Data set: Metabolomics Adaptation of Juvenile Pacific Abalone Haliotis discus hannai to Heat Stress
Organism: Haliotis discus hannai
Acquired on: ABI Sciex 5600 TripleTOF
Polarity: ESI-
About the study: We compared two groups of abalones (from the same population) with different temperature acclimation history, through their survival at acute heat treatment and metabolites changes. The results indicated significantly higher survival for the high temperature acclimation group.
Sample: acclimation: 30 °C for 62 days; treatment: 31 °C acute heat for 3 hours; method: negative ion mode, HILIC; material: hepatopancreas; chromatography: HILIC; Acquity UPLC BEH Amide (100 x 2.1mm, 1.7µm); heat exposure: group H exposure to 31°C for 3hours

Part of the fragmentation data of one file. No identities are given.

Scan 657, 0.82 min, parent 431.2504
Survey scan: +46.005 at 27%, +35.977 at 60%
  41.998 / 81
  61.989 / 242
  80.964 / 161
  84.011 / 161
  112.029 / 81
  113.073 / 323
  119.974 / 161
  127.031 / 81
  129.055 / 499
  151.055 / 242
  155.090 / 608
  166.070 / 81
  168.076 / 161
  169.098 / 161
  179.115 / 81
  183.104 / 81
  187.109 / 472
  198.082 / 81
  200.146 / 81
  207.034 / 81
  208.150 / 242
  213.089 / 543
  234.131 / 161
  242.089 / 161
  243.118 / 403
  252.138 / 161
  259.148 / 81
  260.142 / 1000
  284.163 / 963
  288.105 / 81
  301.122 / 81
  307.131 / 81
  314.190 / 161
  323.166 / 81
  355.219 / 161
  381.197 / 161

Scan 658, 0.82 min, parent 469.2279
  61.990 / 268
  71.015 / 38
  79.957 / 77
  94.983 / 77
  97.068 / 38
  119.978 / 115
  122.970 / 154
  128.050 / 77
  129.059 / 154
  155.086 / 77
  163.040 / 38
  169.090 / 77
  186.057 / 115
  187.084 / 38
  195.107 / 38
  199.092 / 77
  203.082 / 464
  203.188 / 38
  205.067 / 38
  220.106 / 1000
  243.118 / 77
  252.129 / 38
  255.240 / 38
  260.117 / 38
  273.034 / 38
  275.128 / 38
  284.163 / 77
  292.124 / 38
  317.109 / 38
  339.208 / 77
  369.320 / 115
  389.165 / 77
  397.310 / 77
  425.925 / 115
  431.229 / 77
  439.212 / 192

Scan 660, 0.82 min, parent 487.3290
  59.017 / 146
  61.988 / 73
  80.967 / 73
  91.062 / 73
  96.960 / 73
  112.952 / 73
  119.971 / 218
  122.973 / 146
  123.983 / 73
  129.057 / 1000
  135.023 / 73
  150.030 / 73
  153.982 / 73
  155.074 / 146
  163.035 / 73
  167.017 / 73
  186.124 / 73
  189.011 / 73
  202.012 / 73
  255.224 / 73
  277.108 / 73
  285.190 / 73
  317.214 / 73
  335.180 / 73
  353.233 / 218
  385.164 / 73
  399.288 / 73
  402.115 / 73
  405.195 / 146
  409.193 / 73
  411.214 / 146
  413.229 / 218
  419.229 / 73
  425.293 / 73
  427.272 / 73
  470.278 / 146

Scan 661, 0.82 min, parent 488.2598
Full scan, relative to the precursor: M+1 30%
  61.987 / 1000
  119.978 / 47
  122.973 / 47
  124.974 / 47
  129.054 / 149
  335.218 / 47
  358.147 / 47

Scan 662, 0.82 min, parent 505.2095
  59.013 / 123
  61.990 / 368
  78.919 / 123
  79.955 / 123
  96.964 / 123
  119.976 / 246
  122.976 / 246
  129.059 / 246
  135.032 / 246
  153.979 / 123
  163.047 / 246
  176.009 / 123
  177.041 / 246
  202.020 / 123
  203.082 / 368
  220.110 / 246
  221.073 / 123
  226.122 / 123
  234.082 / 123
  235.102 / 123
  241.010 / 123
  255.242 / 246
  271.089 / 123
  296.059 / 246
  315.147 / 123
  341.040 / 123
  345.134 / 123
  346.033 / 123
  353.114 / 123
  354.232 / 123
  355.187 / 123
  357.145 / 246
  375.174 / 246
  439.186 / 1000
  469.203 / 246
  488.315 / 246

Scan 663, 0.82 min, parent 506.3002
  45.996 / 47
  59.015 / 47
  61.988 / 797
  63.963 / 93
  79.957 / 93
  89.967 / 47
  96.965 / 47
  112.952 / 47
  115.087 / 140
  119.976 / 363
  122.973 / 93
  123.982 / 47
  129.057 / 140
  163.037 / 93
  164.043 / 47
  203.096 / 47
  209.087 / 47
  213.050 / 47
  218.010 / 47
  220.106 / 93
  231.049 / 47
  240.997 / 47
  285.195 / 93
  296.057 / 47
  299.077 / 47
  299.213 / 93
  308.090 / 47
  323.116 / 47
  352.169 / 47
  357.134 / 47
  364.145 / 47
  376.127 / 47
  382.097 / 47
  413.200 / 47
  440.214 / 140
  470.293 / 1000

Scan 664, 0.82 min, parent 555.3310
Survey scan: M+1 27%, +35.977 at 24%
  61.987 / 34
  79.959 / 34
  119.974 / 68
  122.976 / 170
  129.054 / 1000
  130.060 / 34
  240.136 / 51
  302.228 / 34
  425.244 / 559
  470.290 / 51
  506.233 / 34

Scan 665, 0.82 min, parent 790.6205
  59.015 / 804
  60.995 / 603
  61.988 / 402
  98.954 / 172
  119.973 / 201
  122.973 / 201
  129.051 / 804
  169.081 / 201
  175.063 / 201
  222.127 / 201
  227.208 / 402
  283.212 / 402
  301.222 / 201
  385.257 / 402
  425.238 / 603
  441.258 / 402
  444.307 / 201
  454.157 / 603
  459.265 / 201
  495.287 / 201
  515.400 / 172
  520.324 / 172
  537.300 / 172
  555.203 / 201
  561.365 / 172
  573.409 / 172
  669.484 / 402
  670.458 / 201
  671.507 / 201
  687.463 / 603
  689.495 / 603
  695.493 / 603
  716.534 / 804
  728.539 / 201
  731.500 / 1000
  743.575 / 201

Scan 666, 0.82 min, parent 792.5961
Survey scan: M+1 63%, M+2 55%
  60.991 / 358
  61.988 / 179
  119.973 / 90
  140.005 / 77
  146.968 / 77
  227.197 / 269
  255.238 / 90
  257.199 / 90
  275.203 / 90
  303.240 / 90
  385.266 / 90
  413.286 / 90
  441.264 / 90
  625.246 / 77
  630.200 / 77
  640.326 / 77
  646.204 / 77
  653.519 / 77
  662.249 / 77
  669.465 / 90
  671.507 / 179
  672.490 / 90
  687.485 / 90
  689.502 / 179
  691.511 / 90
  695.501 / 90
  697.503 / 1000
  697.648 / 90
  728.535 / 90
  730.565 / 179
  731.508 / 90
  733.478 / 642
  742.552 / 358
  763.309 / 90
  789.967 / 90
  790.425 / 90

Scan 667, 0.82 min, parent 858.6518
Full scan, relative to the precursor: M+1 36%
  129.055 / 1000
  301.215 / 31
  689.477 / 31
  697.515 / 157
  728.345 / 31
  730.554 / 63
  733.470 / 63
  739.504 / 31
  742.514 / 31
  792.469 / 31
  799.534 / 94

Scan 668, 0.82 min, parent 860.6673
  119.979 / 56
  129.054 / 1000

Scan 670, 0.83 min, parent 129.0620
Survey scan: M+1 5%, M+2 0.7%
  41.005 / 119
  43.018 / 40
  44.018 / 34
  45.002 / 34
  47.985 / 34
  51.028 / 79
  67.020 / 159
  69.036 / 1000
  81.038 / 34
  82.008 / 34
  83.051 / 486
  101.060 / 119
  129.059 / 79

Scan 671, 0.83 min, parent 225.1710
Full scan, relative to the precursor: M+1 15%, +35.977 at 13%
  42.001 / 57
  59.013 / 71
  81.035 / 123
  83.051 / 506
  129.055 / 1000
  149.010 / 43

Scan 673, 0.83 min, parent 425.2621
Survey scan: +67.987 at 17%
  61.990 / 504
  80.968 / 76
  91.042 / 76
  96.959 / 153
  119.971 / 229
  122.971 / 153
  124.010 / 76
  125.065 / 76
  127.049 / 76
  129.054 / 417
  155.071 / 76
  169.101 / 153
  170.035 / 76
  175.046 / 76
  180.108 / 76
  183.045 / 76
  190.019 / 76
  193.108 / 76
  201.124 / 153
  202.016 / 153
  205.083 / 76
  207.141 / 76
  222.127 / 383
  223.112 / 153
  226.152 / 153
  230.987 / 76
  237.125 / 76
  240.138 / 1000
  242.085 / 76
  243.017 / 76
  247.096 / 76
  258.066 / 76
  273.027 / 383
  308.196 / 153
  319.094 / 153
  351.231 / 153

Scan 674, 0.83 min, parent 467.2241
  129.055 / 1000

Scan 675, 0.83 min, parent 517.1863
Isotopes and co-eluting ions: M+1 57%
  45.993 / 36
  61.989 / 1000
  96.960 / 36
  119.974 / 72
  122.976 / 36
  129.057 / 125
  153.984 / 36
  467.056 / 36

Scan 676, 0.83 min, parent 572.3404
  79.958 / 43
  116.926 / 43
  119.974 / 1000
  129.057 / 58

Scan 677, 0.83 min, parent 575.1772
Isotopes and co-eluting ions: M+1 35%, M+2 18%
  79.957 / 45
  119.974 / 1000
  122.974 / 131
  129.054 / 36

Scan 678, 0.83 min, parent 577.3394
  59.014 / 121
  61.988 / 81
  79.957 / 40
  89.966 / 81
  96.960 / 40
  112.988 / 81
  119.978 / 429
  120.979 / 121
  121.970 / 257
  122.978 / 81
  124.010 / 40
  124.976 / 40
  129.057 / 162
  139.075 / 40
  163.044 / 81
  169.085 / 40
  186.122 / 40
  191.034 / 40
  202.014 / 40
  218.012 / 81
  240.997 / 40
  356.232 / 40
  397.159 / 40
  420.148 / 40
  421.159 / 40
  425.122 / 40
  425.244 / 81
  470.266 / 40
  474.178 / 40
  490.168 / 40
  505.184 / 40
  506.192 / 40
  509.232 / 40
  515.106 / 40
  517.175 / 40
  541.330 / 1000

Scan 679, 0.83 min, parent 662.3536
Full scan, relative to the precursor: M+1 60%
  79.952 / 77
  119.976 / 1000
  122.967 / 38
  124.966 / 38
  129.054 / 115
  163.019 / 38
  202.024 / 38
  218.020 / 38
  282.092 / 38
  284.111 / 38
  335.223 / 38
  371.134 / 38
  385.834 / 38
  425.238 / 77
  431.182 / 33
  434.155 / 33
  443.099 / 33
  453.032 / 33
  458.287 / 33
  460.224 / 33
  474.095 / 33
  477.279 / 33
  488.256 / 33
  489.213 / 33
  502.245 / 38
  532.262 / 38
  533.229 / 38
  541.333 / 77
  577.248 / 77
  577.417 / 38
  582.263 / 38
  618.186 / 38
  624.375 / 38
  626.371 / 38
  644.230 / 38
  644.355 / 38

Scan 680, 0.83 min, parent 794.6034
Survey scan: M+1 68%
  61.989 / 214
  119.978 / 250
  253.215 / 214
  255.233 / 250
  256.886 / 214
  271.230 / 214
  277.225 / 214
  277.993 / 214
  282.248 / 214
  286.221 / 214
  288.100 / 214
  301.217 / 214
  330.181 / 214
  339.195 / 214
  599.895 / 214
  604.330 / 214
  615.320 / 214
  618.248 / 214
  660.435 / 214
  661.201 / 214
  662.166 / 214
  662.278 / 250
  664.182 / 214
  673.489 / 214
  675.493 / 250
  691.508 / 214
  693.505 / 250
  697.470 / 250
  698.569 / 214
  699.535 / 500
  705.211 / 214
  733.257 / 214
  735.515 / 1000
  742.575 / 214
  744.545 / 250
  764.358 / 250

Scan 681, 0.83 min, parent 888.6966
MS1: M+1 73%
  60.990 / 64
  129.054 / 1000
  130.057 / 127
  319.222 / 55
  321.960 / 55
  342.081 / 55
  348.789 / 55
  360.040 / 55
  384.188 / 55
  407.257 / 55
  609.204 / 55
  635.234 / 55
  646.022 / 55
  675.522 / 64
  676.644 / 55
  696.520 / 55
  697.515 / 55
  698.398 / 55
  699.509 / 64
  707.979 / 55
  714.444 / 55
  721.504 / 55
  724.349 / 55
  725.261 / 55
  731.424 / 55
  732.553 / 55
  733.128 / 55
  735.508 / 64
  744.560 / 55
  758.158 / 55
  758.580 / 55
  759.373 / 55
  794.424 / 64
  794.571 / 64
  828.517 / 64
  829.598 / 127

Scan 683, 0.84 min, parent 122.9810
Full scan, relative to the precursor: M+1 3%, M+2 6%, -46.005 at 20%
  79.958 / 1000

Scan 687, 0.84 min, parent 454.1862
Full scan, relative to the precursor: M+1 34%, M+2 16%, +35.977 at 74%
  61.989 / 262
  79.956 / 175
  113.034 / 262
  119.974 / 262
  122.970 / 175
  124.004 / 262
  129.057 / 175
  141.069 / 262
  172.043 / 175
  189.067 / 632
  190.017 / 87
  201.070 / 87
  202.046 / 648
  203.086 / 175
  212.091 / 87
  214.044 / 87
  219.069 / 262
  231.083 / 262
  234.075 / 262
  238.081 / 175
  241.006 / 175
  242.091 / 87
  243.085 / 87
  244.081 / 87
  265.102 / 175
  286.100 / 262
  298.086 / 349
  307.106 / 262
  318.126 / 262
  348.133 / 262
  349.125 / 175
  382.150 / 262
  396.090 / 175
  424.144 / 1000
  436.137 / 262
  454.187 / 435

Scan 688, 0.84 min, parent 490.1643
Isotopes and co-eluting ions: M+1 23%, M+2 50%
  61.988 / 262
  96.006 / 87
  96.961 / 175
  113.030 / 87
  117.052 / 87
  119.048 / 87
  119.979 / 349
  121.026 / 262
  122.974 / 175
  189.073 / 175
  190.046 / 349
  191.051 / 262
  202.046 / 262
  210.021 / 87
  219.071 / 87
  220.060 / 87
  221.064 / 175
  234.064 / 87
  241.004 / 262
  246.092 / 87
  247.098 / 87
  260.024 / 87
  261.125 / 87
  264.112 / 87
  268.078 / 87
  286.086 / 175
  289.076 / 87
  290.095 / 175
  298.086 / 262
  307.106 / 175
  308.112 / 175
  320.114 / 349
  338.124 / 175
  424.158 / 1000
  436.166 / 262
  454.157 / 262

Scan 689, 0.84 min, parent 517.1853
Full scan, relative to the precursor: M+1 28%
  61.987 / 1000
  79.956 / 56
  119.978 / 83
  129.055 / 266
  130.060 / 111
  131.062 / 83
  241.002 / 56
  307.106 / 56
  424.152 / 56

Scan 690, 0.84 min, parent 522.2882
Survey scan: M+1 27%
  61.988 / 113
  79.958 / 38
  91.054 / 38
  112.955 / 38
  119.981 / 261
  124.008 / 38
  129.055 / 113
  130.057 / 76
  134.992 / 38
  135.971 / 76
  152.995 / 76
  163.044 / 76
  192.002 / 113
  218.008 / 38
  226.027 / 38
  255.224 / 38
  285.259 / 38
  312.079 / 38
  313.028 / 32
  324.263 / 32
  328.236 / 113
  329.247 / 1000
  330.140 / 32
  330.718 / 32
  336.019 / 32
  349.085 / 38
  358.125 / 38
  370.047 / 38
  398.070 / 76
  414.195 / 38
  442.251 / 38
  446.125 / 38
  462.282 / 76
  478.216 / 38
  484.305 / 38
  504.035 / 38

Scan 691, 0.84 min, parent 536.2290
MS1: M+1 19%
  59.019 / 46
  61.988 / 46
  79.956 / 46
  80.918 / 46
  96.964 / 46
  98.953 / 40
  105.037 / 40
  119.974 / 699
  121.979 / 46
  122.974 / 185
  129.057 / 1000
  133.992 / 46
  152.001 / 46
  153.984 / 46
  163.042 / 46
  173.077 / 46
  202.012 / 46
  214.017 / 46
  218.016 / 93
  329.245 / 139
  345.414 / 40
  375.190 / 46
  390.252 / 46
  392.654 / 40
  393.083 / 40
  395.193 / 40
  424.155 / 46
  438.182 / 93
  451.322 / 46
  456.283 / 93
  470.296 / 93
  474.119 / 46
  476.190 / 46
  500.310 / 46
  519.017 / 46
  522.250 / 93

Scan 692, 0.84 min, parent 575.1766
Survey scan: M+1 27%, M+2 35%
  79.956 / 44
  119.976 / 1000
  122.973 / 401
  129.057 / 59

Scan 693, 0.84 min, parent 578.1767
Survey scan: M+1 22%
  59.017 / 51
  61.988 / 51
  79.957 / 102
  94.980 / 102
  119.982 / 153
  121.976 / 51
  122.976 / 1000
  129.055 / 153
  151.039 / 51
  192.008 / 51
  218.018 / 51
  228.051 / 51
  239.988 / 204
  242.080 / 51
  266.034 / 51
  303.235 / 51
  349.164 / 51
  434.967 / 44
  435.098 / 44
  437.206 / 44
  442.215 / 44
  445.196 / 44
  490.202 / 51
  496.247 / 102
  498.221 / 51
  506.180 / 51
  516.226 / 51
  518.275 / 51
  534.213 / 51
  534.550 / 51
  541.870 / 51
  542.344 / 153
  550.214 / 51
  575.066 / 51
  575.197 / 51
  575.427 / 51

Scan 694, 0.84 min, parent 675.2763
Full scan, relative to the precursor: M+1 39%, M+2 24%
  116.048 / 43
  121.030 / 184
  162.060 / 43
  190.048 / 257
  202.050 / 112
  220.060 / 98
  246.096 / 32
  289.107 / 125
  307.106 / 411
  319.112 / 177
  337.120 / 1000
  675.281 / 32

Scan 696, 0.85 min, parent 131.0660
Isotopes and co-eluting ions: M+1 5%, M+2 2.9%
  46.998 / 1000
  57.038 / 857
  59.015 / 1000
  61.991 / 1000
  68.999 / 1000
  70.043 / 857
  71.016 / 857
  75.033 / 857
  83.012 / 857
  83.934 / 857
  99.924 / 1000
  100.938 / 1000

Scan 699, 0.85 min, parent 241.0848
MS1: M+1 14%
  42.000 / 1000
  59.014 / 36
  66.013 / 36
  72.991 / 36
  79.957 / 276
  80.966 / 36
  83.051 / 36
  84.008 / 170
  96.961 / 254
  99.007 / 36
  119.973 / 301
  121.039 / 36
  129.054 / 213
  138.972 / 36
  170.067 / 53
  198.064 / 728
  211.018 / 36
  225.031 / 36
  227.201 / 36

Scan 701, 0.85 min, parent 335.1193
  43.020 / 600
  59.015 / 450
  61.986 / 450
  69.034 / 1000
  71.013 / 300
  79.956 / 300
  80.966 / 450
  83.045 / 300
  93.034 / 600
  95.051 / 300
  97.033 / 450
  108.020 / 300
  109.070 / 300
  111.082 / 300
  116.045 / 450
  119.046 / 300
  119.976 / 300
  121.062 / 300
  123.085 / 300
  125.097 / 750
  128.052 / 300
  129.060 / 600
  134.070 / 300
  135.079 / 300
  137.064 / 300
  139.082 / 300
  141.093 / 450
  147.082 / 300
  148.040 / 600
  149.131 / 300
  151.079 / 300
  155.076 / 450
  161.131 / 600
  169.086 / 750
  211.046 / 450
  317.209 / 450

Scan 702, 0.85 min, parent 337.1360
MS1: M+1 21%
  41.998 / 172
  72.991 / 30
  84.010 / 81
  93.034 / 347
  116.049 / 737
  119.048 / 35
  121.028 / 901
  128.048 / 231
  130.066 / 43
  131.038 / 78
  132.045 / 425
  134.058 / 78
  135.044 / 115
  144.044 / 55
  146.060 / 83
  147.043 / 67
  150.054 / 739
  156.041 / 224
  160.038 / 100
  162.053 / 153
  163.036 / 59
  172.038 / 89
  174.054 / 62
  185.069 / 50
  190.048 / 1000
  197.071 / 73
  202.049 / 119
  213.064 / 56
  215.079 / 74
  234.090 / 62
  246.091 / 702
  261.102 / 31
  289.098 / 159
  307.104 / 418

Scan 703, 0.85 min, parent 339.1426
  59.015 / 148
  79.955 / 148
  93.034 / 197
  96.958 / 98
  116.048 / 738
  119.973 / 246
  121.031 / 457
  128.050 / 246
  129.052 / 98
  130.063 / 98
  132.043 / 246
  134.052 / 98
  135.046 / 148
  136.079 / 98
  145.044 / 98
  146.060 / 98
  147.045 / 98
  148.038 / 98
  150.056 / 346
  151.054 / 148
  152.054 / 98
  162.056 / 246
  163.038 / 246
  172.041 / 197
  183.012 / 246
  190.050 / 1000
  191.055 / 148
  192.055 / 246
  215.077 / 197
  246.085 / 863
  248.097 / 246
  255.229 / 148
  261.102 / 148
  289.090 / 197
  307.106 / 438
  309.112 / 148

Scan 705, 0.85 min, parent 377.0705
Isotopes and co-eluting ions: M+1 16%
  61.989 / 448
  80.968 / 299
  87.010 / 299
  109.036 / 299
  119.973 / 598
  129.059 / 448
  163.004 / 299
  165.020 / 598
  177.019 / 843
  190.993 / 299
  193.012 / 149
  201.052 / 299
  202.019 / 149
  202.993 / 149
  205.009 / 1000
  207.032 / 149
  211.036 / 149
  215.040 / 299
  217.017 / 299
  219.027 / 299
  231.025 / 299
  243.037 / 448
  258.027 / 299
  259.032 / 448
  273.041 / 448
  275.018 / 748
  281.250 / 448
  285.038 / 299
  285.997 / 299
  287.027 / 299
  289.031 / 299
  303.015 / 299
  317.041 / 299
  329.038 / 299
  349.064 / 299
  373.181 / 299

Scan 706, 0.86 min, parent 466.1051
  61.988 / 32
  78.919 / 32
  79.956 / 32
  80.966 / 32
  91.055 / 48
  96.958 / 378
  119.974 / 48
  129.057 / 80
  163.036 / 48
  241.001 / 1000
  301.019 / 32
  408.199 / 32

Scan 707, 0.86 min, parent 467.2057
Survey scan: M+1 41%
  96.958 / 42
  129.055 / 1000
  241.003 / 61

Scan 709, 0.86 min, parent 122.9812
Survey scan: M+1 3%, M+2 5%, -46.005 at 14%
  79.958 / 1000
